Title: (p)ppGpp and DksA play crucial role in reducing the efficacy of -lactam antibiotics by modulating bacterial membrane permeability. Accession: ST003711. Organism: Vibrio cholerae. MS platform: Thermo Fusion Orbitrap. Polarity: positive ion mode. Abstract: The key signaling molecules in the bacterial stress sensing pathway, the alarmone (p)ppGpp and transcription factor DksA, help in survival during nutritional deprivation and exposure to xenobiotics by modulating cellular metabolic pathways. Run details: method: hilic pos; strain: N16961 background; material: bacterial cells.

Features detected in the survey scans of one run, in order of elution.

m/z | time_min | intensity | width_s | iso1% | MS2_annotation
712.512 | 0.99 | 6.5e5 | 7 | 42 |
521.457 | 0.99 | 5.1e5 | 9 | 35 |
523.472 | 0.99 | 3.9e5 | 7 | 38 |
719.486 | 0.99 | 2.5e5 | 9 | 38 |
757.442 | 0.99 | 1.2e5 | 10 | - |
670.468 | 1.02 | 7.3e6 | 7 | 44 | C40H64NO7+
698.499 | 1.02 | 2.6e6 | 7 | 46 | C42H68NO7+
547.459 | 1.02 | 1.2e6 | 5 | - |
691.397 | 1.02 | 6.5e5 | 7 | 43 |
716.401 | 1.02 | 4.0e5 | 5 | - |
653.441 | 1.02 | 2.8e5 | 7 | 43 |
719.428 | 1.02 | 1.9e5 | 7 | 45 |
680.480 | 1.02 | 1.6e5 | 7 | 31 |
647.459 | 1.02 | 1.1e5 | 7 | 45 |
512.503 | 1.05 | 2.3e6 | 7 | 34 | C32H66NO3+
502.316 | 1.05 | 1.3e6 | 5 | - | C29H44NO6+
540.535 | 1.05 | 1.2e6 | 7 | 37 | C34H70NO3+
315.253 | 1.05 | 5.0e5 | 7 | - | Dibutyl sebacate, C18H34O4 [M+H]+
485.289 | 1.05 | 3.9e5 | 5 | - |
568.566 | 1.05 | 3.0e5 | 7 | 39 |
531.274 | 1.05 | 1.8e5 | 5 | 41 |
690.507 | 1.05 | 1.2e5 | 12 | 42 |
434.312 | 1.07 | 1.4e6 | 7 | 24 | C23H40N5O3+
484.472 | 1.07 | 9.4e5 | 7 | 31 | C30H62NO3+
456.441 | 1.07 | 6.9e5 | 7 | 29 | C28H58NO3+
408.368 | 1.07 | 3.1e5 | 10 | 20 |
392.255 | 1.07 | 2.0e5 | 7 | - |
662.475 | 1.07 | 1.8e5 | 9 | 47 |
364.342 | 1.07 | 1.6e5 | 9 | 27 |
391.223 | 1.07 | 1.3e5 | 9 | - |
395.366 | 1.07 | 1.3e5 | 7 | - |
427.246 | 1.07 | 1.1e5 | 7 | - |
393.286 | 1.10 | 7.6e7 | 7 | 22 |
376.260 | 1.10 | 1.4e7 | 7 | 23 | C21H34N3O3+
414.216 | 1.10 | 5.9e6 | 7 | - |
768.537 | 1.10 | 4.4e6 | 7 | 47 |
789.467 | 1.10 | 1.7e6 | 7 | 45 |
751.512 | 1.10 | 6.2e5 | 7 | 45 |
496.421 | 1.10 | 5.7e5 | 7 | 25 |
398.241 | 1.10 | 5.7e5 | 7 | 23 |
540.447 | 1.10 | 4.8e5 | 7 | - | C28H62NO8+
452.394 | 1.10 | 4.3e5 | 7 | 29 |
421.317 | 1.10 | 3.7e5 | 9 | 21 |
424.364 | 1.10 | 2.9e5 | 7 | 27 |
517.350 | 1.10 | 2.0e5 | 7 | - |
380.337 | 1.10 | 1.8e5 | 7 | 20 |
773.494 | 1.10 | 1.8e5 | 7 | 40 |
473.324 | 1.10 | 1.8e5 | 7 | - |
446.253 | 1.10 | 1.8e5 | 9 | - |
438.379 | 1.10 | 1.5e5 | 7 | - |
372.347 | 1.10 | 1.5e5 | 5 | - |
489.318 | 1.10 | 1.3e5 | 7 | - |
445.293 | 1.10 | 1.2e5 | 10 | - |
449.349 | 1.10 | 1.0e5 | 11 | 27 |
432.238 | 1.13 | 1.5e8 | 7 | 26 |
415.212 | 1.13 | 9.2e7 | 7 | 26 |
846.442 | 1.13 | 2.0e7 | 7 | 53 |
453.167 | 1.13 | 2.0e7 | 11 | 27 |
867.371 | 1.13 | 4.7e6 | 9 | 52 |
119.086 | 1.13 | 3.8e6 | 7 | 8 |
281.138 | 1.13 | 2.7e6 | 7 | 16 | C15H21O5+
295.118 | 1.13 | 1.3e6 | 7 | 16 | C15H19O6+
397.201 | 1.13 | 1.2e6 | 7 | 24 | C24H29O5+
135.080 | 1.13 | 1.1e6 | 7 | 9 | C9H11O+
828.419 | 1.13 | 7.8e5 | 7 | 52 |
437.193 | 1.13 | 7.7e5 | 12 | 27 |
584.473 | 1.13 | 3.6e5 | 7 | 28 |
468.390 | 1.13 | 3.1e5 | 7 | 31 |
628.499 | 1.13 | 3.1e5 | 7 | 31 | C32H70NO10+
512.415 | 1.13 | 3.0e5 | 7 | 32 |
556.442 | 1.13 | 2.7e5 | 7 | - |
672.526 | 1.13 | 2.4e5 | 7 | - |
434.635 | 1.13 | 2.2e5 | 7 | - |
429.861 | 1.13 | 2.1e5 | 7 | - |
107.086 | 1.13 | 1.9e5 | 7 | - |
600.468 | 1.13 | 1.9e5 | 5 | - |
644.494 | 1.13 | 1.7e5 | 7 | - |
526.431 | 1.13 | 1.6e5 | 7 | - |
716.552 | 1.13 | 1.5e5 | 5 | - |
277.107 | 1.13 | 1.4e5 | 7 | - |
450.380 | 1.13 | 1.4e5 | 7 | - |
300.290 | 1.13 | 1.4e5 | 9 | 15 |
417.468 | 1.13 | 1.4e5 | 7 | - |
412.973 | 1.13 | 1.3e5 | 7 | - |
570.457 | 1.13 | 1.3e5 | 7 | - |
516.295 | 1.13 | 1.2e5 | 7 | - |
279.123 | 1.13 | 1.2e5 | 7 | - |
118.065 | 1.13 | 1.2e5 | 7 | - |
105.898 | 1.13 | 1.2e5 | 7 | - |
133.065 | 1.13 | 1.2e5 | 7 | - |
533.345 | 1.13 | 1.1e5 | 5 | - |
614.484 | 1.13 | 1.1e5 | 7 | - |
432.764 | 1.13 | 1.1e5 | 7 | - |
127.039 | 1.13 | 1.1e5 | 7 | - |
272.258 | 1.16 | 5.7e5 | 7 | 16 | C16H34NO2+
422.348 | 1.16 | 2.7e5 | 7 | - |
488.301 | 1.16 | 2.0e5 | 9 | 26 |
316.285 | 1.16 | 1.9e5 | 7 | 16 |
387.311 | 1.16 | 1.8e5 | 7 | - |
472.363 | 1.16 | 1.6e5 | 5 | - |
637.468 | 1.16 | 1.5e5 | 7 | 51 |
615.455 | 1.16 | 1.4e5 | 5 | 57 |
579.427 | 1.16 | 1.0e5 | 5 | - |
473.265 | 1.19 | 6.5e6 | 9 | 29 |
460.269 | 1.19 | 1.8e6 | 11 | 28 | C26H38NO6+
493.292 | 1.19 | 3.1e5 | 5 | - |
506.275 | 1.19 | 1.7e5 | 7 | - |
725.520 | 1.19 | 1.5e5 | 7 | - |
703.507 | 1.19 | 1.4e5 | 7 | 91 |
747.534 | 1.19 | 1.4e5 | 5 | 78 |
681.494 | 1.19 | 1.3e5 | 7 | 75 |
244.227 | 1.19 | 1.3e5 | 7 | - |
659.481 | 1.19 | 1.3e5 | 7 | 76 |
645.465 | 1.19 | 1.2e5 | 7 | - |
448.233 | 1.19 | 1.2e5 | 7 | - |
623.453 | 1.19 | 1.0e5 | 7 | - |
791.560 | 1.19 | 1.0e5 | 5 | - |
485.287 | 1.22 | 1.1e6 | 7 | 24 | C22H46O9P+
467.277 | 1.22 | 9.1e5 | 7 | - |
483.272 | 1.22 | 4.0e5 | 7 | 22 | C22H43O9P [M+H]+
311.258 | 1.22 | 3.6e5 | 9 | 24 | C19H35O3+
511.303 | 1.22 | 3.4e5 | 7 | - |
449.266 | 1.22 | 3.0e5 | 7 | - |
465.261 | 1.22 | 2.9e5 | 7 | 24 |
313.274 | 1.22 | 2.0e5 | 7 | - |
501.353 | 1.25 | 1.5e5 | 7 | - |
112.896 | 1.25 | 1.3e5 | 7 | - |
316.212 | 1.28 | 6.2e5 | 5 | - | C16H30NO5+
529.384 | 1.28 | 1.2e5 | 7 | - |
730.538 | 1.31 | 2.1e5 | 9 | - | PE 35:2, C40H76NO8P [M+H]+
690.507 | 1.34 | 1.8e7 | 7 | 40 |
688.491 | 1.34 | 1.3e7 | 7 | 41 |
716.522 | 1.34 | 6.6e6 | 9 | 44 | PE 34:2, C39H74NO8P [M+H]+
662.475 | 1.34 | 5.1e6 | 7 | 39 |
290.269 | 1.34 | 3.0e6 | 5 | 17 | C16H36NO3+
664.492 | 1.34 | 8.3e5 | 9 | 45 | PE 30:0, C35H70NO8P [M+H]+
660.460 | 1.34 | 7.7e5 | 7 | 43 | PE 30:2, C35H66NO8P [M+H]+
485.358 | 1.34 | 7.1e5 | 9 | 31 | C26H49N2O6+
243.183 | 1.34 | 5.9e5 | 9 | 29 |
399.358 | 1.34 | 5.1e5 | 5 | - |
634.444 | 1.34 | 4.6e5 | 7 | 34 | PE 28:1, C33H64NO8P [M+H]+
344.316 | 1.34 | 3.8e5 | 11 | - |
427.389 | 1.34 | 3.1e5 | 5 | - |
371.327 | 1.34 | 2.5e5 | 5 | - |
719.542 | 1.34 | 2.5e5 | 7 | - |
636.460 | 1.34 | 2.3e5 | 11 | - |
704.486 | 1.34 | 2.0e5 | 7 | 49 |
676.491 | 1.34 | 1.9e5 | 7 | 41 |
732.518 | 1.34 | 1.4e5 | 7 | - |
704.523 | 1.34 | 1.2e5 | 11 | 47 |
758.497 | 1.34 | 1.2e5 | 11 | - |
702.507 | 1.34 | 1.0e5 | 9 | - |
274.274 | 1.37 | 5.6e7 | 7 | 17 |
302.306 | 1.37 | 4.4e7 | 7 | 19 |
330.337 | 1.37 | 2.3e7 | 7 | 22 |
454.293 | 1.37 | 1.5e7 | 7 | 22 | LPE 16:0, C21H44NO7P [M+H]+
452.277 | 1.37 | 9.8e6 | 7 | 23 | LPE 16:1, C21H42NO7P [M+H]+
318.300 | 1.37 | 7.8e6 | 7 | 19 |
480.309 | 1.37 | 7.6e6 | 7 | 24 | LPE 18:1, C23H46NO7P [M+H]+
356.352 | 1.37 | 6.2e6 | 7 | 23 |
346.332 | 1.37 | 4.5e6 | 7 | 21 |
374.363 | 1.37 | 4.3e6 | 7 | 25 |
426.261 | 1.37 | 2.0e6 | 7 | 20 |
358.368 | 1.37 | 2.0e6 | 7 | 23 | C22H48NO2+
337.105 | 1.37 | 1.1e6 | 7 | 15 |
299.149 | 1.37 | 6.7e5 | 7 | 20 | C15H23O6+
402.394 | 1.37 | 6.2e5 | 7 | 27 |
400.378 | 1.37 | 5.9e5 | 7 | 29 | C24H50NO3+
492.249 | 1.37 | 4.9e5 | 7 | 22 |
316.321 | 1.37 | 4.5e5 | 7 | 15 |
728.463 | 1.37 | 4.4e5 | 9 | 41 |
343.296 | 1.37 | 4.0e5 | 7 | - |
490.233 | 1.37 | 3.4e5 | 7 | 24 |
726.447 | 1.37 | 3.2e5 | 9 | 43 |
706.502 | 1.37 | 3.0e5 | 7 | 34 |
316.176 | 1.37 | 2.8e5 | 7 | - |
288.290 | 1.37 | 2.7e5 | 7 | 22 |
354.337 | 1.37 | 2.7e5 | 7 | - |
518.264 | 1.37 | 2.7e5 | 7 | 24 |
165.076 | 1.37 | 2.6e5 | 7 | - |
304.248 | 1.37 | 2.6e5 | 7 | 15 |
494.324 | 1.37 | 2.6e5 | 5 | - |
335.254 | 1.37 | 2.3e5 | 7 | - |
482.324 | 1.37 | 2.3e5 | 5 | - |
230.248 | 1.37 | 2.2e5 | 5 | - |
364.261 | 1.37 | 1.9e5 | 7 | - |
424.246 | 1.37 | 1.9e5 | 5 | - |
362.327 | 1.37 | 1.7e5 | 7 | 19 |
521.335 | 1.37 | 1.6e5 | 7 | 35 |
678.471 | 1.37 | 1.6e5 | 7 | 38 |
700.431 | 1.37 | 1.5e5 | 7 | 34 |
342.373 | 1.37 | 1.4e5 | 7 | - |
288.253 | 1.37 | 1.4e5 | 11 | 19 |
311.258 | 1.37 | 1.3e5 | 7 | - |
306.264 | 1.37 | 1.3e5 | 7 | - |
314.342 | 1.37 | 1.3e5 | 7 | - |
473.265 | 1.46 | 9.9e5 | 18 | 29 |
136.940 | 1.46 | 2.6e5 | 21 | - |
245.186 | 1.46 | 1.8e5 | 14 | 13 |
164.093 | 1.49 | 2.0e5 | 12 | 9 | C7H10N5+
298.097 | 1.49 | 1.9e5 | 19 | 15 | 5'-methylthioadenosine, C11H15N5O3S [M+H]+
218.211 | 1.49 | 1.6e5 | 7 | 14 | C12H28NO2+
296.135 | 1.52 | 2.2e6 | 23 | 13 |
112.896 | 1.55 | 3.8e5 | 19 | - |
123.055 | 1.55 | 1.9e5 | 14 | 8 | C6H7N2O+
114.893 | 1.61 | 1.3e5 | 19 | - |
356.352 | 1.67 | 5.2e5 | 11 | - |
358.368 | 1.67 | 1.5e5 | 11 | - |
330.337 | 1.69 | 2.3e6 | 11 | 22 | C20H44NO2+
374.363 | 1.69 | 3.7e5 | 11 | 22 |
754.926 | 1.69 | 1.1e5 | 11 | - |
756.923 | 1.69 | 1.0e5 | 9 | - |
79.021 | 1.72 | 8.8e5 | 16 | 3 |
302.306 | 1.75 | 9.8e6 | 10 | 20 |
346.332 | 1.75 | 7.0e5 | 11 | 22 |
311.099 | 1.75 | 3.5e5 | 23 | 14 | C12H15N4O6+
318.300 | 1.78 | 2.2e6 | 10 | 19 |
274.274 | 1.81 | 3.0e7 | 12 | 17 |
168.066 | 1.81 | 2.4e5 | 14 | 9 | C8H10NO3+
246.243 | 1.90 | 3.8e6 | 16 | 15 | C14H32NO2+
286.310 | 1.93 | 1.3e5 | 16 | 21 | C18H40NO+
733.996 | 1.99 | 3.3e5 | 37 | - |
731.999 | 1.99 | 2.9e5 | 37 | - |
735.993 | 1.99 | 2.8e5 | 37 | 7 |
480.309 | 2.02 | 3.1e5 | 11 | 25 | LPE 18:1, C23H46NO7P [M+H]+
288.253 | 2.02 | 1.3e5 | 30 | 17 | C16H34NO3+
452.277 | 2.05 | 3.4e5 | 16 | 23 | LPE 16:1, C21H42NO7P [M+H]+
262.238 | 2.05 | 1.7e5 | 19 | 15 | C14H32NO3+
454.293 | 2.08 | 6.6e5 | 12 | 24 | LPE 16:0, C21H44NO7P [M+H]+
737.990 | 2.08 | 1.6e5 | 37 | - |
713.067 | 2.16 | 3.9e6 | 25 | 8 |
711.070 | 2.16 | 3.3e6 | 25 | 8 |
717.061 | 2.16 | 1.8e6 | 23 | 5 |
709.073 | 2.16 | 1.7e6 | 23 | 8 |
338.050 | 2.16 | 5.2e5 | 23 | - |
285.047 | 2.16 | 4.9e5 | 21 | - |
340.047 | 2.16 | 4.2e5 | 23 | - |
707.076 | 2.16 | 3.9e5 | 25 | 6 |
552.060 | 2.16 | 3.4e5 | 21 | - |
287.044 | 2.16 | 3.1e5 | 21 | - |
283.050 | 2.16 | 3.0e5 | 23 | - |
554.057 | 2.16 | 2.9e5 | 20 | 53 |
553.059 | 2.16 | 2.7e5 | 20 | - |
336.053 | 2.16 | 2.5e5 | 23 | - |
177.044 | 2.16 | 2.4e5 | 23 | - |
179.041 | 2.16 | 2.4e5 | 23 | - |
551.062 | 2.16 | 2.1e5 | 20 | - |
342.044 | 2.16 | 1.7e5 | 23 | - |
446.054 | 2.16 | 1.7e5 | 25 | 23 |
499.057 | 2.16 | 1.7e5 | 23 | 10 |
393.051 | 2.16 | 1.6e5 | 20 | - |
391.054 | 2.16 | 1.6e5 | 21 | - |
444.057 | 2.16 | 1.4e5 | 23 | 35 |
497.060 | 2.16 | 1.3e5 | 23 | 17 |
550.063 | 2.16 | 1.3e5 | 21 | - |
874.074 | 2.16 | 1.1e5 | 23 | - |
872.076 | 2.16 | 1.1e5 | 21 | - |
873.075 | 2.16 | 1.1e5 | 23 | - |
875.072 | 2.16 | 1.1e5 | 21 | 72 |
289.041 | 2.16 | 1.0e5 | 21 | - |
605.063 | 2.16 | 1.0e5 | 23 | 58 |
721.055 | 2.19 | 2.5e5 | 23 | 5 |
730.002 | 2.22 | 1.4e5 | 37 | - |
218.212 | 2.25 | 2.3e6 | 19 | 13 | C12H28NO2+
432.238 | 2.28 | 5.7e5 | 11 | 26 |
754.926 | 2.28 | 1.0e5 | 9 | - |
231.170 | 2.31 | 3.6e5 | 11 | 11 | C11H23N2O3+
473.265 | 2.31 | 2.9e5 | 9 | 29 |
538.244 | 2.31 | 1.7e5 | 9 | 34 |
124.039 | 2.34 | 1.0e7 | 9 | 5 | C6H6NO2+
244.264 | 2.34 | 3.9e5 | 11 | 15 | C15H34NO+
112.896 | 2.37 | 4.3e5 | 19 | - |
252.109 | 2.37 | 2.0e5 | 14 | 12 | C10H14N5O3+
114.893 | 2.37 | 1.4e5 | 35 | - |
326.110 | 2.40 | 6.9e5 | 32 | 13 |
136.062 | 2.43 | 7.3e5 | 16 | - | C5H6N5+
290.269 | 2.43 | 4.1e5 | 14 | 19 | C16H36NO3+
74.097 | 2.43 | 1.5e5 | 70 | - |
272.100 | 2.46 | 1.9e5 | 10 | 10 |
159.028 | 2.49 | 3.9e5 | 10 | 7 |
453.168 | 2.49 | 1.6e5 | 18 | 27 |
182.104 | 2.49 | 1.3e5 | 23 | 11 |
195.099 | 2.49 | 1.3e5 | 10 | - |
137.046 | 2.52 | 1.4e7 | 10 | 5 |
175.002 | 2.52 | 5.5e6 | 9 | 5 |
273.084 | 2.52 | 4.5e5 | 18 | 12 | C10H9N8O2+
364.065 | 2.52 | 2.9e5 | 30 | - |
311.040 | 2.52 | 2.5e5 | 19 | - | C10H8KN8O2+
212.958 | 2.52 | 2.0e5 | 19 | 5 |
360.363 | 2.52 | 1.9e5 | 9 | 29 |
138.043 | 2.52 | 1.9e5 | 21 | 6 |
356.965 | 2.52 | 1.7e5 | 21 | 14 |
269.107 | 2.54 | 2.1e5 | 5 | - |
137.063 | 2.57 | 3.5e5 | 7 | - |
137.028 | 2.57 | 3.2e5 | 7 | - |
137.066 | 2.57 | 3.1e5 | 7 | - |
137.025 | 2.57 | 2.9e5 | 9 | - |
137.064 | 2.57 | 2.7e5 | 7 | - |
137.030 | 2.57 | 2.5e5 | 11 | - |
137.024 | 2.57 | 1.8e5 | 9 | - |
332.409 | 2.57 | 1.5e5 | 5 | - |
332.332 | 2.60 | 2.9e7 | 9 | 23 | C23H42N [M]+
137.046 | 2.63 | 1.2e7 | 11 | 5 |
177.000 | 2.63 | 3.8e5 | 12 | - |
159.028 | 2.63 | 3.6e5 | 12 | - |
268.104 | 2.66 | 2.5e6 | 23 | 11 |
291.049 | 2.66 | 5.1e5 | 25 | 12 |
195.099 | 2.66 | 1.1e5 | 11 | - |
318.316 | 2.69 | 2.1e5 | 9 | 23 |
217.155 | 2.72 | 1.2e5 | 7 | - |
305.715 | 2.72 | 1.1e5 | 5 | - |
302.895 | 2.72 | 1.1e5 | 7 | - |
304.300 | 2.75 | 6.7e7 | 9 | 22 | C21H38N [M]+
288.192 | 2.75 | 1.3e5 | 9 | 7 | C13H26N3O4+
244.264 | 2.78 | 1.1e5 | 9 | 13 |
312.326 | 2.81 | 1.2e5 | 9 | 21 |
589.164 | 2.84 | 1.7e6 | 9 | 25 |
573.190 | 2.84 | 9.8e5 | 9 | 23 |
321.166 | 2.84 | 7.3e5 | 11 | 13 | C13H25N2O7+
336.046 | 2.84 | 1.4e5 | 9 | 12 |
276.108 | 2.87 | 7.3e6 | 9 | 13 | C11H18NO7+
314.064 | 2.87 | 6.9e6 | 9 | 12 |
334.161 | 2.87 | 9.3e5 | 11 | 14 |
298.090 | 2.87 | 7.0e5 | 9 | 12 | C11H17NNaO7+
352.020 | 2.87 | 4.1e5 | 9 | 12 |
551.208 | 2.87 | 3.0e5 | 9 | 24 | C22H35N2O14+
186.076 | 2.87 | 2.4e5 | 9 | 10 | C8H12NO4+
138.055 | 2.87 | 1.6e5 | 9 | - | C7H8NO2+
425.952 | 2.87 | 1.2e5 | 9 | - |
284.331 | 2.93 | 1.3e5 | 9 | 16 | C19H42N+
359.229 | 2.93 | 1.1e5 | 12 | - |
286.311 | 2.96 | 4.0e5 | 9 | 19 |
302.196 | 2.99 | 1.2e7 | 7 | 16 |
220.118 | 2.99 | 4.9e5 | 7 | - | pantothenic acid, C9H17NO5 [M+H]+
233.150 | 2.99 | 4.7e5 | 7 | - |
258.170 | 2.99 | 2.6e5 | 7 | 15 | C13H24NO4+
345.213 | 3.02 | 1.4e5 | 9 | 18 | C15H29N4O5+
139.050 | 3.05 | 2.9e6 | 7 | 7 | Urocanic acid, C6H6N2O2 [M+H]+
256.300 | 3.05 | 1.6e6 | 7 | 18 | C17H38N+
219.134 | 3.05 | 3.1e5 | 7 | - |
290.171 | 3.05 | 2.0e5 | 7 | 12 | C12H24N3O5+
402.212 | 3.05 | 1.5e5 | 7 | - | C19H32NO8+
246.145 | 3.05 | 1.3e5 | 7 | - | C10H20N3O4+
314.207 | 3.05 | 1.1e5 | 7 | - |
263.139 | 3.05 | 1.1e5 | 7 | - |
276.155 | 3.05 | 1.1e5 | 7 | - |
112.051 | 3.08 | 2.8e6 | 18 | 5 | Cytosine, C4H5N3O [M+H]+
285.083 | 3.08 | 8.8e5 | 7 | 11 |
323.039 | 3.08 | 5.9e5 | 7 | 12 |
153.041 | 3.08 | 4.0e5 | 7 | - |
369.322 | 3.08 | 3.9e5 | 5 | - | C20H41N4O2+
360.995 | 3.08 | 2.2e5 | 9 | - |
320.295 | 3.08 | 1.8e5 | 7 | 20 |
229.155 | 3.08 | 1.2e5 | 11 | 12 |
300.192 | 3.08 | 1.2e5 | 7 | 16 |
258.279 | 3.11 | 7.4e6 | 7 | 18 |
223.094 | 3.11 | 1.5e6 | 16 | 9 |
274.274 | 3.11 | 6.9e5 | 7 | 16 | C16H36NO2+
228.269 | 3.11 | 2.3e5 | 7 | - |
150.006 | 3.14 | 3.1e5 | 19 | 4 |
244.263 | 3.14 | 2.3e5 | 7 | - |
260.160 | 3.14 | 1.7e5 | 12 | 13 | C11H22N3O4+
230.248 | 3.16 | 1.9e7 | 7 | 14 |
341.291 | 3.16 | 5.2e5 | 5 | - | C18H37N4O2+
200.237 | 3.16 | 3.5e5 | 7 | - | C13H30N+
74.097 | 3.16 | 2.1e5 | 149 | 5 |
202.217 | 3.19 | 9.9e5 | 5 | - |
288.253 | 3.19 | 7.0e5 | 5 | - | C16H34NO3+
112.896 | 3.19 | 3.3e5 | 14 | - |
186.222 | 3.19 | 2.4e5 | 7 | - | C12H28N+
288.290 | 3.19 | 1.2e5 | 7 | - |
174.185 | 3.22 | 2.7e5 | 5 | 11 |
244.227 | 3.22 | 2.2e5 | 7 | - |
380.131 | 3.28 | 4.3e5 | 7 | 15 |
221.170 | 3.31 | 2.8e5 | 9 | 23 |
441.332 | 3.31 | 1.4e5 | 9 | 24 | C24H45N2O5+
138.043 | 3.37 | 1.3e5 | 11 | - |
308.041 | 3.37 | 1.3e5 | 30 | - |
649.057 | 3.40 | 1.2e5 | 28 | 25 |
345.000 | 3.43 | 1.3e5 | 32 | - |
327.141 | 3.46 | 6.4e5 | 30 | - |
314.146 | 3.46 | 1.3e5 | 30 | 15 |
380.976 | 3.49 | 1.5e5 | 33 | 12 |
307.044 | 3.51 | 8.5e6 | 30 | 11 |
291.070 | 3.51 | 5.7e5 | 30 | 12 |
267.072 | 3.51 | 3.6e5 | 26 | - | C10H11N4O5+
202.180 | 3.55 | 2.7e7 | 11 | 11 |
439.330 | 3.55 | 2.5e5 | 7 | 23 |
305.028 | 3.55 | 2.1e5 | 28 | 13 |
559.151 | 3.55 | 1.9e5 | 26 | 27 | C20H24N8NaO10+
138.043 | 3.55 | 1.7e5 | 17 | - |
613.080 | 3.55 | 1.4e5 | 26 | 20 |
246.243 | 3.55 | 1.2e5 | 12 | 12 | C14H32NO2+
102.091 | 3.55 | 1.1e5 | 19 | 6 | C5H12NO+
917.138 | 3.55 | 1.0e5 | 25 | 47 |
537.169 | 3.57 | 1.9e6 | 25 | 20 | C20H25N8O10+
575.125 | 3.57 | 1.3e6 | 26 | 22 |
285.083 | 3.57 | 1.3e5 | 26 | 12 | C10H13N4O6+
137.046 | 3.60 | 1.1e7 | 26 | 5 |
269.088 | 3.60 | 6.6e6 | 26 | 11 |
